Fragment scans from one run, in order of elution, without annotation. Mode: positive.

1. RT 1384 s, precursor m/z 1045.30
{"peak_list": [[976.76,100.0],[1015.08,61.9],[1030.32,59.1],[908.57,48.4],[1023.94,44.5],[1031.98,35.0],[940.78,30.6],[840.77,29.5],[1022.32,22.5],[790.80,21.5],[780.56,21.4],[782.63,18.4],[918.81,17.5],[1016.10,16.6],[916.91,15.7],[851.72,14.8],[860.10,13.9],[993.79,13.4]]}

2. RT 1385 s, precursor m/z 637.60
{"peak_list": [[579.63,100.0],[637.83,82.9],[617.97,45.5],[619.85,41.6],[577.65,37.9],[608.33,29.5],[623.35,23.9],[601.56,21.2],[625.48,18.9],[629.04,17.7],[535.59,14.3],[619.23,13.8],[580.93,13.2],[394.38,12.8],[571.20,12.2],[453.04,9.0],[565.42,6.6],[592.64,6.1]]}

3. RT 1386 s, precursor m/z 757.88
{"peak_list": [[757.72,100.0],[621.64,69.9],[740.68,27.8],[689.81,25.8],[748.46,24.4],[743.92,24.2],[746.26,23.2],[720.16,20.2],[751.68,19.6],[712.65,13.8],[739.67,12.6],[617.76,10.5],[685.61,10.0],[745.20,9.8],[699.54,9.1],[419.42,8.5],[728.62,7.9],[479.49,7.7]]}

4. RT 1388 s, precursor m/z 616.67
{"peak_list": [[599.56,100.0],[273.21,11.2],[459.49,11.1],[229.04,9.4],[555.39,9.0],[265.06,8.4],[616.55,7.6],[493.50,6.9],[353.24,6.0],[554.55,5.7],[588.61,4.6],[574.67,3.6],[511.35,3.5],[335.53,3.5],[567.59,3.2],[309.30,3.0],[427.62,2.9],[177.19,2.3]]}

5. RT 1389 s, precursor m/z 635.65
{"peak_list": [[577.60,100.0],[635.63,38.6],[578.65,32.2],[547.55,2.7],[393.28,2.0],[591.80,1.6],[606.63,1.1],[471.43,1.0],[437.48,1.0]]}

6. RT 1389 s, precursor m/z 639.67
{"peak_list": [[639.77,100.0],[553.40,72.0],[572.34,34.4],[633.40,26.9],[596.78,25.1],[513.55,24.0],[271.30,17.8],[391.38,15.7],[628.04,15.5],[375.29,13.5],[287.36,13.0],[579.55,12.2],[419.57,10.8],[554.78,9.7],[593.39,9.4],[576.81,8.7],[243.18,8.7],[581.58,8.4]]}

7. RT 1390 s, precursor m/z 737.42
{"peak_list": [[621.75,100.0],[737.71,23.7],[708.55,16.0],[713.89,11.8],[679.66,10.3],[700.80,10.3],[600.66,7.2],[690.68,7.0],[725.40,6.7],[613.51,6.6],[668.60,6.3],[709.54,6.0],[697.76,5.3],[460.52,4.8],[710.15,4.3],[718.03,3.7],[551.46,3.4],[719.70,3.0]]}

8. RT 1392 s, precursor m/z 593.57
{"peak_list": [[535.56,100.0],[593.60,50.4],[574.36,44.7],[575.77,23.9],[421.30,10.8],[564.28,10.7],[533.38,10.3],[479.56,6.5],[547.54,6.0],[536.70,5.2],[391.26,4.9],[267.17,4.7],[365.31,4.4],[524.71,3.6],[491.65,3.4],[576.94,3.3],[477.51,3.2],[573.60,3.0]]}

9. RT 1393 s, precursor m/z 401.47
{"peak_list": [[401.52,100.0],[332.94,15.1],[264.90,14.6],[216.89,13.1],[312.45,10.1],[274.83,6.1],[343.33,6.0],[383.42,4.4],[310.47,2.9],[341.39,2.9],[303.92,2.2],[285.01,2.0],[273.51,1.9],[287.42,1.6],[227.05,1.5],[206.93,1.4],[332.22,1.3],[344.36,1.3]]}

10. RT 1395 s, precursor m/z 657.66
{"peak_list": [[527.36,100.0],[657.67,83.0],[507.50,28.0],[528.46,17.8],[625.54,16.2],[525.55,12.7],[628.72,11.3],[626.80,9.2],[637.94,9.0],[567.58,8.8],[532.74,7.2],[453.33,3.9],[627.71,3.8],[521.54,3.3],[585.64,3.1],[639.75,2.9],[493.58,2.7],[568.53,2.5]]}

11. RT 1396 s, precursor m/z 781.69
{"peak_list": [[769.85,100.0],[723.76,90.1],[768.00,68.2],[781.65,55.1],[778.11,48.7],[721.77,44.2],[722.73,42.9],[772.37,41.6],[753.66,39.6],[764.20,38.7],[767.08,36.5],[771.31,29.7],[665.51,26.7],[742.85,25.1],[746.35,23.2],[716.34,22.0],[752.50,17.1],[726.84,15.1]]}

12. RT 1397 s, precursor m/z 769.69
{"peak_list": [[551.61,100.0],[725.75,33.1],[491.44,22.5],[665.57,22.1],[709.60,20.2],[769.79,2.9],[605.53,2.6],[683.70,2.2],[623.66,1.5],[742.26,1.0],[757.99,1.0]]}

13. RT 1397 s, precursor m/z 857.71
{"peak_list": [[813.57,100.0],[769.69,71.2],[797.52,57.1],[535.60,44.6],[709.63,43.9],[753.64,42.0],[751.59,23.3],[475.49,16.6],[691.55,12.5],[846.08,8.7],[789.77,8.2],[795.68,6.2],[839.65,6.2],[771.64,5.8],[553.64,5.6],[649.33,5.6],[727.78,5.6],[852.72,4.9]]}

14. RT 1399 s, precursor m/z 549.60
{"peak_list": [[491.57,100.0],[412.86,91.0],[531.65,78.8],[489.42,77.9],[549.46,61.9],[423.04,55.4],[503.71,54.2],[477.67,24.4],[420.80,24.0],[490.46,23.6],[505.51,22.7],[534.55,20.4],[513.43,18.9],[431.41,15.0],[487.70,12.6],[419.33,12.2],[463.16,11.9],[357.33,11.9]]}

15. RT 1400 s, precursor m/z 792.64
{"peak_list": [[706.47,100.0],[666.68,20.9],[748.48,13.8],[727.05,4.7],[770.20,3.2],[665.70,1.9],[724.66,1.3],[769.46,1.2],[782.99,1.0]]}

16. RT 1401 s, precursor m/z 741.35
{"peak_list": [[697.58,100.0],[523.57,84.3],[672.89,12.1],[637.68,11.0],[655.63,6.0],[729.61,3.7],[604.81,3.4],[712.58,3.2],[722.87,2.8],[681.83,2.7],[724.09,2.6],[727.41,2.1],[721.39,1.9],[670.42,1.8],[615.12,1.8],[734.32,1.6],[641.42,1.5],[505.47,1.3]]}

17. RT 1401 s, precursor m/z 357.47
{"peak_list": [[357.43,100.0],[339.27,22.9],[269.09,17.2],[270.50,12.6],[314.46,9.4],[337.25,8.0],[326.79,5.7],[288.92,5.0],[347.34,4.5],[283.35,4.0],[335.36,3.2],[222.84,3.1],[310.34,2.9],[145.21,2.9],[241.02,2.8],[273.28,2.5],[239.25,1.9],[264.15,1.9]]}

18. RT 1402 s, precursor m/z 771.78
{"peak_list": [[727.60,100.0],[553.55,91.2],[771.68,80.1],[685.53,58.4],[667.68,44.0],[552.47,38.9],[711.47,38.7],[551.64,29.6],[686.66,21.7],[493.62,20.2],[492.51,13.0],[491.53,11.2],[726.99,10.8],[523.48,9.6],[645.65,9.2],[507.62,8.2],[419.52,5.8],[666.62,5.4]]}

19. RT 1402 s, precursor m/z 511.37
{"peak_list": [[371.35,100.0],[177.06,46.0],[273.15,24.1],[442.95,23.4],[392.95,19.3],[229.22,19.1],[423.57,18.0],[265.07,16.5],[221.16,15.5],[467.31,13.7],[394.94,13.4],[309.31,13.4],[451.53,13.1],[384.75,11.6],[184.98,10.0],[283.16,9.5],[493.11,8.7],[327.30,6.7]]}

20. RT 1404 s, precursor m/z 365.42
{"peak_list": [[347.43,100.0],[243.01,72.9],[305.11,33.5],[307.33,30.7],[244.06,27.8],[281.08,22.3],[276.97,17.7],[296.99,16.2],[319.52,10.7],[262.31,7.1],[227.14,7.0],[293.51,7.0],[238.48,6.7],[178.94,6.0],[162.72,5.7],[277.93,5.7],[322.62,5.3],[154.80,5.3]]}

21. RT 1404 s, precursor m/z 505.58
{"peak_list": [[487.39,100.0],[447.59,62.5],[505.63,47.2],[486.41,44.3],[335.49,33.2],[448.44,22.8],[266.04,18.7],[349.41,16.7],[476.58,14.8],[436.78,13.6],[469.08,12.9],[461.74,12.8],[403.53,12.3],[368.85,12.0],[416.93,10.9],[285.26,10.2],[388.74,10.1],[291.36,9.1]]}

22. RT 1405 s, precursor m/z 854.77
{"peak_list": [[837.34,100.0],[854.76,66.8],[834.86,63.7],[668.73,56.3],[837.97,55.8],[794.62,49.6],[840.26,48.6],[796.88,43.0],[786.51,37.0],[795.68,30.2],[667.77,29.4],[836.39,29.4],[842.97,29.2],[843.86,27.3],[810.52,24.8],[700.32,21.0],[670.61,20.2],[816.46,18.4]]}

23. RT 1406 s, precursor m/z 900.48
{"peak_list": [[864.86,100.0],[885.53,81.2],[814.46,80.2],[871.43,68.8],[875.17,61.4],[813.63,52.4],[856.21,50.5],[880.30,44.6],[886.70,40.3],[872.93,37.7],[888.65,37.3],[845.88,34.2],[763.55,33.5],[861.49,32.3],[855.11,31.4],[842.55,25.1],[859.76,24.2],[891.84,23.6]]}

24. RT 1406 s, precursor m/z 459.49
{"peak_list": [[401.49,100.0],[459.55,20.1],[402.41,17.5],[391.03,3.9],[415.38,2.7],[319.41,2.5],[441.47,1.9],[371.47,1.6],[429.30,1.5],[301.36,1.5],[261.19,1.4],[340.49,1.3],[216.97,1.2],[307.67,1.1]]}

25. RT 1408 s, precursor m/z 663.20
{"peak_list": [[594.84,100.0],[536.80,77.1],[546.83,42.7],[527.03,39.0],[401.13,29.2],[663.00,28.3],[633.72,26.6],[605.72,26.5],[634.83,20.4],[604.94,19.2],[603.85,14.3],[490.31,12.5],[644.12,12.0],[410.70,11.7],[524.65,8.9],[469.09,7.1],[532.28,6.9],[619.61,6.8]]}

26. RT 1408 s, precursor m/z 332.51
{"peak_list": [[240.32,100.0],[212.14,43.3],[118.94,34.7],[214.38,9.7],[241.25,6.1],[217.00,3.2],[116.98,2.7],[206.93,1.1]]}

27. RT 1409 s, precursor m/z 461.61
{"peak_list": [[403.29,100.0],[443.49,89.7],[225.20,36.7],[393.00,33.4],[401.60,31.1],[404.71,30.6],[444.63,29.2],[199.11,19.8],[373.46,17.9],[461.37,16.8],[375.41,14.6],[387.48,14.3],[400.95,11.9],[425.24,10.6],[433.88,9.9],[324.92,8.9],[347.25,8.6],[389.86,8.4]]}

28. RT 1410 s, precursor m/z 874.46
{"peak_list": [[859.69,100.0],[855.16,48.1],[850.88,47.5],[862.75,42.1],[816.73,37.0],[843.53,29.1],[860.57,26.0],[828.74,25.9],[857.10,24.9],[815.86,24.7],[830.50,23.9],[847.02,22.3],[868.14,21.7],[844.53,15.2],[549.73,10.0],[760.09,9.0],[805.81,8.9],[817.43,8.8]]}

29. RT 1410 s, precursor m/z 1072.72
{"peak_list": [[1017.84,100.0],[1004.77,94.2],[1057.64,74.4],[1050.95,70.5],[1058.38,70.1],[1009.42,67.8],[800.50,67.4],[1047.00,66.7],[936.65,58.0],[1043.48,56.9],[1059.03,46.6],[1020.34,42.7],[1027.50,40.5],[1053.41,38.9],[981.56,35.7],[956.59,34.9],[1037.93,34.1],[1023.40,33.9]]}

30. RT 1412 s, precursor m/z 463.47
{"peak_list": [[337.44,100.0],[394.85,80.0],[445.52,79.7],[454.69,68.5],[405.54,64.1],[400.57,38.6],[463.34,36.4],[338.34,32.8],[377.42,29.4],[403.41,29.2],[435.35,28.4],[375.40,24.7],[347.30,23.6],[417.52,17.1],[209.08,16.3],[389.47,16.0],[407.44,10.4],[226.98,9.8]]}

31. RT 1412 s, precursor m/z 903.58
{"peak_list": [[817.62,100.0],[903.73,92.3],[891.87,58.6],[889.49,36.7],[890.89,29.9],[886.64,29.5],[896.30,21.4],[880.36,20.3],[876.27,18.3],[858.44,17.8],[885.61,17.4],[778.63,14.5],[777.92,14.2],[639.72,14.0],[853.19,12.4],[874.19,12.3],[875.12,11.9],[883.57,11.7]]}

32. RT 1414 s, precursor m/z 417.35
{"peak_list": [[399.50,100.0],[357.39,56.3],[359.19,45.1],[377.80,25.4],[345.62,22.6],[205.38,20.7],[305.35,19.7],[371.45,18.5],[325.06,17.9],[389.45,17.0],[232.83,15.7],[276.77,13.9],[280.87,13.3],[289.24,13.3],[189.06,10.7],[298.44,10.1],[291.26,8.7],[168.31,8.4]]}

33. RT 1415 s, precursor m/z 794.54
{"peak_list": [[708.64,100.0],[668.75,24.2],[707.86,17.4],[668.04,7.8],[750.67,6.4],[750.05,4.0],[728.89,2.3],[772.10,2.2],[780.50,2.1],[786.68,2.1],[771.01,1.4],[777.83,1.4],[782.38,1.2],[773.70,1.0],[775.87,1.0]]}

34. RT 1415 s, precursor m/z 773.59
{"peak_list": [[729.62,100.0],[669.63,46.1],[713.68,45.0],[668.92,14.5],[728.91,12.1],[687.76,5.3],[727.65,4.3],[712.61,4.1],[667.70,4.0],[759.05,3.8],[773.78,3.1],[537.51,2.8],[762.03,2.6],[609.78,2.5],[607.61,2.2],[477.49,2.0],[704.99,2.0],[711.76,1.6]]}

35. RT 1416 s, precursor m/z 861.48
{"peak_list": [[775.34,100.0],[817.57,31.6],[793.41,19.8],[847.12,12.9],[749.42,6.1],[849.40,6.1],[824.68,5.7],[667.68,5.4],[832.68,5.3],[666.74,3.9],[861.82,3.7],[837.61,2.9],[745.76,2.5],[814.73,2.5],[845.16,2.4],[801.71,2.4],[826.98,2.3],[707.67,2.2]]}

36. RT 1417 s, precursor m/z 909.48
{"peak_list": [[865.37,100.0],[779.55,68.7],[823.38,50.0],[697.61,44.7],[793.56,38.5],[749.44,20.2],[667.47,13.4],[737.65,9.2],[707.61,8.0],[851.33,6.6],[895.82,6.6],[890.50,6.1],[739.64,5.8],[880.16,5.3],[891.77,5.1],[807.36,4.8],[767.98,4.6],[840.57,4.4]]}

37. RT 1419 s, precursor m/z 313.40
{"peak_list": [[196.84,100.0],[255.02,43.3],[313.51,16.4],[269.41,15.2],[244.98,13.5],[273.20,13.1],[185.25,10.5],[253.21,9.2],[268.17,9.0],[296.67,8.5],[295.31,7.0],[144.95,6.5],[277.05,5.1],[218.19,4.6],[239.02,3.6],[285.10,3.5],[270.11,2.7],[161.24,2.2]]}

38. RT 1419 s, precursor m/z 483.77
{"peak_list": [[442.83,100.0],[483.59,23.5],[475.15,18.4],[465.36,18.0],[468.30,15.3],[415.27,12.2],[425.42,11.8],[426.64,11.3],[454.89,11.0],[423.88,8.1],[447.33,7.3],[409.95,7.0],[361.71,6.8],[466.59,6.3],[219.94,5.6],[393.46,5.6],[451.63,5.3],[215.29,5.2]]}

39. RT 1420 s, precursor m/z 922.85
{"peak_list": [[794.48,100.0],[908.71,86.8],[869.98,75.1],[854.49,64.6],[894.20,63.3],[888.64,63.2],[878.43,62.3],[823.22,57.6],[907.59,56.6],[904.52,53.6],[905.43,50.9],[786.63,50.0],[796.52,44.0],[884.01,43.3],[901.59,39.0],[729.06,35.3],[900.00,31.2],[880.54,30.2]]}

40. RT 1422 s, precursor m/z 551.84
{"peak_list": [[488.53,100.0],[551.66,90.7],[508.50,60.6],[465.50,53.9],[425.30,37.8],[509.18,24.5],[483.09,22.1],[523.52,19.0],[419.60,17.8],[405.51,16.5],[479.44,15.8],[491.42,15.6],[287.08,13.0],[317.17,12.5],[347.34,12.4],[257.12,12.0],[515.76,11.8],[289.72,11.5]]}

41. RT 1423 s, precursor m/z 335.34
{"peak_list": [[195.12,100.0],[216.83,45.8],[132.95,39.0],[177.08,27.9],[218.98,21.0],[229.20,10.1],[150.99,8.4],[277.05,6.3],[208.84,5.4],[275.27,4.3],[317.31,3.4],[273.29,3.1],[247.37,2.9],[291.28,2.7],[184.86,2.4],[303.32,2.0],[152.84,1.9],[289.44,1.9]]}

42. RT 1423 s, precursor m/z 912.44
{"peak_list": [[895.27,100.0],[897.74,95.3],[898.66,68.8],[892.66,68.1],[893.62,68.1],[868.57,57.0],[902.53,51.0],[889.49,50.6],[900.71,49.7],[885.00,47.0],[794.34,43.1],[853.02,41.6],[891.07,40.6],[899.77,35.7],[903.37,32.7],[894.45,29.7],[912.82,29.3],[866.76,28.5]]}

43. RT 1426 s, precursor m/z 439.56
{"peak_list": [[371.20,100.0],[322.86,52.1],[410.58,38.3],[370.55,32.4],[372.19,23.2],[313.19,20.7],[324.44,16.8],[206.79,16.6],[315.62,16.6],[223.11,14.9],[421.61,13.3],[393.61,12.4],[257.41,12.1],[362.22,12.1],[403.41,11.8],[379.50,11.5],[358.33,11.1],[383.27,9.9]]}

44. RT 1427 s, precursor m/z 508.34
{"peak_list": [[464.90,100.0],[382.73,98.9],[440.82,96.9],[445.15,82.6],[390.79,80.8],[392.92,76.8],[463.53,58.7],[440.08,56.3],[375.89,55.3],[450.19,48.9],[508.57,40.7],[488.90,39.8],[472.53,36.3],[331.15,26.4],[489.62,26.1],[479.59,20.9],[433.90,16.3],[478.52,16.0]]}

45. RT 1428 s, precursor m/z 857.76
{"peak_list": [[813.66,100.0],[769.60,46.6],[535.55,40.6],[753.59,40.2],[797.62,34.3],[857.83,27.3],[709.56,25.8],[475.54,16.4],[771.66,6.2],[649.69,5.0],[828.72,4.7],[553.62,3.8],[838.15,3.3],[789.80,3.1],[493.75,3.1],[834.27,2.4],[770.68,2.3],[840.50,2.1]]}

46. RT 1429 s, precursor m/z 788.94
{"peak_list": [[729.60,100.0],[605.74,39.6],[776.99,31.1],[759.59,26.7],[720.80,26.0],[775.07,20.6],[773.79,17.9],[765.81,14.1],[662.75,12.1],[652.87,10.4],[637.51,9.4],[767.94,7.6],[772.01,5.1],[777.72,5.0],[770.60,4.7],[672.74,4.6],[764.27,4.5],[761.51,4.5]]}

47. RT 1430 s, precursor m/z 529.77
{"peak_list": [[466.39,100.0],[486.72,63.6],[488.11,29.1],[529.56,22.7],[493.61,21.4],[467.05,16.6],[514.73,13.7],[488.99,13.7],[361.41,13.5],[383.15,12.3],[397.86,12.0],[512.71,11.9],[511.40,11.2],[405.43,11.2],[463.38,10.2],[510.22,9.7],[492.38,8.9],[507.72,8.7]]}

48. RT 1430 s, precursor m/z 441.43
{"peak_list": [[372.93,100.0],[368.00,64.0],[315.02,44.4],[206.89,32.9],[397.71,25.4],[386.02,17.5],[411.18,14.3],[381.04,12.3],[424.23,11.4],[300.25,11.3],[324.89,10.5],[365.43,9.8],[382.98,9.7],[209.02,9.1],[265.33,9.1],[422.48,7.9],[441.50,7.0],[405.39,5.9]]}

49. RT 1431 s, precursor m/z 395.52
{"peak_list": [[269.07,100.0],[258.83,79.7],[327.03,74.3],[377.53,66.2],[218.98,56.5],[266.86,52.2],[378.49,30.6],[279.10,30.0],[359.22,28.5],[217.00,23.8],[321.30,20.3],[308.89,20.1],[379.37,19.5],[232.12,19.2],[323.26,17.9],[223.10,16.6],[335.22,16.5],[344.30,13.9]]}

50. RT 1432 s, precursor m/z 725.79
{"peak_list": [[725.74,100.0],[707.74,18.9],[711.53,18.0],[710.54,11.0],[665.85,10.2],[692.99,9.7],[679.68,9.1],[714.21,7.7],[696.79,7.6],[706.09,6.7],[667.56,5.1],[716.35,5.1],[632.07,4.4],[617.34,4.3],[701.78,3.9],[703.05,3.7],[696.06,3.3],[681.80,3.2]]}

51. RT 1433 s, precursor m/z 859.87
{"peak_list": [[859.79,100.0],[773.60,39.2],[845.74,21.7],[774.69,19.7],[847.82,13.9],[595.67,13.3],[733.80,13.3],[787.73,10.4],[840.32,8.7],[611.52,8.1],[827.70,7.4],[831.09,6.9],[836.55,6.4],[551.74,5.9],[797.17,5.1],[803.98,5.0],[833.92,5.0],[287.14,4.8]]}

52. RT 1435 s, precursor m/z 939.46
{"peak_list": [[909.45,100.0],[915.52,100.0],[922.13,81.6],[916.72,81.2],[930.48,66.4],[924.31,61.1],[919.70,59.7],[927.95,58.6],[889.35,52.6],[925.59,49.9],[907.72,41.4],[744.59,38.2],[910.74,37.3],[932.44,36.6],[884.84,35.1],[904.10,29.5],[879.86,28.9],[893.78,28.3]]}

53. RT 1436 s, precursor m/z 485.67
{"peak_list": [[422.52,100.0],[442.66,47.9],[439.91,35.4],[443.99,20.6],[463.53,20.4],[445.06,17.2],[468.52,13.1],[362.46,12.6],[435.48,9.7],[467.46,7.9],[271.23,7.1],[423.47,7.0],[436.44,7.0],[391.35,6.3],[477.05,6.0],[361.21,5.9],[353.59,5.7],[418.11,5.4]]}

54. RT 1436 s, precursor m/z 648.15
{"peak_list": [[638.64,100.0],[619.11,64.9],[455.81,44.3],[629.54,38.8],[533.59,36.4],[612.45,35.0],[590.11,34.2],[419.37,28.2],[601.73,27.9],[632.39,27.0],[519.47,21.6],[390.87,21.5],[475.37,21.1],[639.59,20.2],[580.38,19.1],[634.71,19.1],[602.64,18.1],[642.67,17.9]]}

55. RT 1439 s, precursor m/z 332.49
{"peak_list": [[240.28,100.0],[212.29,36.6],[118.95,34.3],[216.81,7.0],[241.29,6.4],[214.24,5.9],[117.02,2.5]]}

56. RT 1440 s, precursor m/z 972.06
{"peak_list": [[957.51,100.0],[952.77,61.3],[913.24,60.2],[943.41,52.8],[954.95,51.3],[904.02,50.7],[937.18,50.4],[944.58,49.2],[961.80,40.3],[913.97,40.0],[945.80,39.3],[930.66,35.7],[917.06,31.0],[835.57,28.4],[920.88,25.5],[836.22,24.5],[950.84,23.5],[925.96,22.2]]}

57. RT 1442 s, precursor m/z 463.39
{"peak_list": [[400.43,100.0],[420.46,54.3],[394.85,52.7],[337.25,23.0],[463.59,17.3],[331.14,15.9],[391.49,15.2],[445.39,14.9],[419.24,12.3],[226.91,11.1],[271.20,9.7],[377.25,9.6],[317.20,9.1],[392.68,8.6],[251.33,8.1],[243.11,6.9],[403.34,6.7],[405.20,6.3]]}

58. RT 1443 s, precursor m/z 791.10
{"peak_list": [[722.92,100.0],[731.79,74.1],[779.01,55.3],[776.81,53.3],[705.68,45.7],[777.61,44.2],[649.79,42.3],[665.72,38.1],[745.03,36.4],[747.59,36.1],[664.79,33.4],[775.54,32.8],[767.06,31.9],[732.79,30.5],[781.00,28.1],[674.65,22.5],[607.71,22.2],[773.97,21.4]]}

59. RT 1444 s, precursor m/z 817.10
{"peak_list": [[816.77,100.0],[730.58,27.3],[744.65,11.1],[748.66,10.6],[552.64,9.4],[793.28,9.3],[551.55,7.1],[690.71,6.9],[794.15,6.6],[731.58,5.8],[802.13,5.8],[805.07,5.7],[807.25,5.2],[757.50,5.1],[799.96,4.6],[419.46,3.7],[680.57,3.7],[797.69,3.6]]}

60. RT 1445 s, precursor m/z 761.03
{"peak_list": [[692.82,100.0],[741.07,41.6],[749.12,40.7],[731.30,36.6],[624.89,33.9],[732.54,33.5],[742.10,33.0],[744.00,26.1],[729.15,24.4],[708.83,22.3],[634.70,22.3],[735.45,20.8],[747.20,19.3],[717.63,17.0],[725.51,15.8],[743.12,15.6],[745.57,14.7],[701.70,13.6]]}

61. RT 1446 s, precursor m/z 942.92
{"peak_list": [[919.64,100.0],[806.69,78.9],[913.66,66.1],[826.45,64.3],[847.82,63.4],[926.48,49.5],[917.24,48.6],[816.79,46.9],[903.89,43.9],[943.03,43.0],[923.51,41.4],[928.18,37.6],[908.49,34.6],[748.86,34.0],[874.60,33.7],[907.80,33.4],[861.01,30.2],[736.39,29.5]]}

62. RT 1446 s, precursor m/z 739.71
{"peak_list": [[739.69,100.0],[679.70,56.6],[681.86,24.2],[727.22,13.8],[722.29,10.7],[719.81,8.0],[696.65,7.9],[700.66,6.7],[670.93,5.2],[716.30,4.7],[728.18,4.4],[729.48,3.6],[698.99,3.4],[680.63,3.2],[621.28,3.1],[728.79,2.7],[522.53,2.6],[651.95,2.5]]}

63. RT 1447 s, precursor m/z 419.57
{"peak_list": [[293.27,100.0],[331.57,37.1],[361.40,30.3],[357.17,23.4],[348.34,20.9],[171.04,20.3],[356.38,20.2],[383.45,19.8],[381.73,18.8],[274.30,18.8],[241.30,18.7],[192.67,13.0],[388.19,12.5],[347.12,11.7],[335.35,11.0],[294.27,10.7],[362.05,10.3],[251.25,10.1]]}

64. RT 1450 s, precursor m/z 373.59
{"peak_list": [[315.26,100.0],[355.26,91.3],[357.17,54.2],[240.49,50.6],[254.90,43.1],[284.48,35.8],[341.42,35.1],[258.03,32.2],[282.50,26.1],[313.16,19.3],[209.88,18.8],[271.08,18.3],[311.42,17.9],[373.21,13.0],[263.09,12.9],[227.20,10.7],[120.87,10.6],[160.94,7.8]]}

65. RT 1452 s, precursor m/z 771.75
{"peak_list": [[771.69,100.0],[685.59,70.0],[711.58,30.5],[686.66,27.1],[727.56,23.9],[507.43,14.4],[667.69,13.3],[419.29,10.9],[645.61,10.0],[699.62,9.9],[523.32,8.6],[479.50,7.5],[435.43,5.2],[331.29,5.0],[700.64,4.7],[508.53,4.7],[761.72,4.1],[493.46,3.8]]}

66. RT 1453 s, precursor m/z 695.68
{"peak_list": [[695.73,100.0],[635.64,62.2],[637.79,23.7],[691.20,13.1],[687.78,8.0],[677.95,5.0],[558.69,3.8],[675.98,2.8],[623.64,2.7],[503.44,2.5],[556.09,2.3],[639.67,2.3],[681.51,2.2],[569.08,2.0],[310.57,2.0],[575.44,1.5],[672.46,1.4],[620.44,1.3]]}

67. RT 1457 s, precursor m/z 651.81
{"peak_list": [[651.59,100.0],[591.68,14.1],[633.73,7.1],[593.69,5.2],[623.03,3.3],[632.94,2.5],[537.84,2.4],[506.01,2.3],[589.19,2.3],[491.83,1.9],[636.73,1.8],[425.50,1.8],[632.12,1.8],[391.77,1.5],[615.61,1.5],[435.70,1.4],[545.76,1.4],[503.38,1.3]]}

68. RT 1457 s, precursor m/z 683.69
{"peak_list": [[683.64,100.0],[597.47,26.3],[419.35,15.0],[611.58,12.4],[598.51,12.0],[557.62,9.9],[331.20,9.1],[287.40,6.3],[435.39,6.3],[623.61,5.9],[420.60,5.8],[612.49,4.2],[271.25,4.0],[672.02,3.7],[243.07,3.5],[558.48,3.4],[391.27,2.9],[375.28,2.5]]}

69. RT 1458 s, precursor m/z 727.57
{"peak_list": [[727.66,100.0],[641.58,95.7],[463.47,30.3],[642.58,20.8],[655.66,20.4],[601.55,14.2],[375.32,14.0],[479.46,12.4],[435.36,8.8],[331.30,8.3],[391.50,8.0],[287.33,7.6],[683.53,7.4],[271.26,6.6],[507.43,5.4],[359.35,5.0],[656.66,4.4],[602.57,4.4]]}

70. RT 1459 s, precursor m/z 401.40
{"peak_list": [[401.58,100.0],[332.95,45.1],[343.30,22.4],[216.93,14.6],[264.95,11.5],[383.29,9.9],[274.75,9.1],[312.12,4.7],[301.24,3.7],[282.77,3.6],[226.97,3.4],[272.95,3.2],[355.24,3.1],[303.29,2.2],[261.22,2.2],[317.31,2.1],[286.03,1.9],[284.63,1.8]]}

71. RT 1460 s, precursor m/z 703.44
{"peak_list": [[635.78,100.0],[634.94,19.5],[566.90,11.4],[657.73,10.5],[430.99,6.8],[576.79,5.3],[685.74,3.8],[688.70,3.7],[643.57,2.9],[693.82,2.6],[703.79,2.0],[362.91,1.6],[669.24,1.5],[586.75,1.3],[680.40,1.1],[667.64,1.1]]}

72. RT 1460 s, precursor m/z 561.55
{"peak_list": [[503.50,100.0],[504.59,28.1],[561.60,14.4],[517.59,3.1],[459.54,2.0],[543.50,1.7],[407.40,1.6],[389.45,1.3],[474.58,1.2],[305.12,1.1]]}

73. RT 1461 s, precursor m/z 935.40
{"peak_list": [[918.06,100.0],[920.23,59.1],[912.17,56.3],[799.01,43.8],[906.28,42.2],[867.44,35.7],[866.79,33.7],[917.13,33.6],[894.55,31.8],[874.79,29.4],[901.18,26.7],[818.99,26.2],[902.33,21.3],[889.91,20.8],[915.40,20.7],[573.15,19.9],[731.01,17.1],[923.32,15.2]]}

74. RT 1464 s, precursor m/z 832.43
{"peak_list": [[818.47,100.0],[772.77,85.8],[772.03,74.1],[821.02,57.1],[764.73,55.8],[815.25,50.8],[706.43,46.9],[810.75,44.4],[817.60,42.7],[774.88,42.6],[812.98,38.0],[743.53,35.4],[774.08,32.5],[649.94,32.3],[702.51,30.3],[764.04,29.4],[785.65,24.1],[678.86,23.3]]}

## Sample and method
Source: Actaea racemosa
Instrument: LTQ XL
Material: seed extract
Study: Analysis of botanicals and botanical supplements by LC-MS/MS-based molecular networking: approaches for annotating plant metabolites and authentication
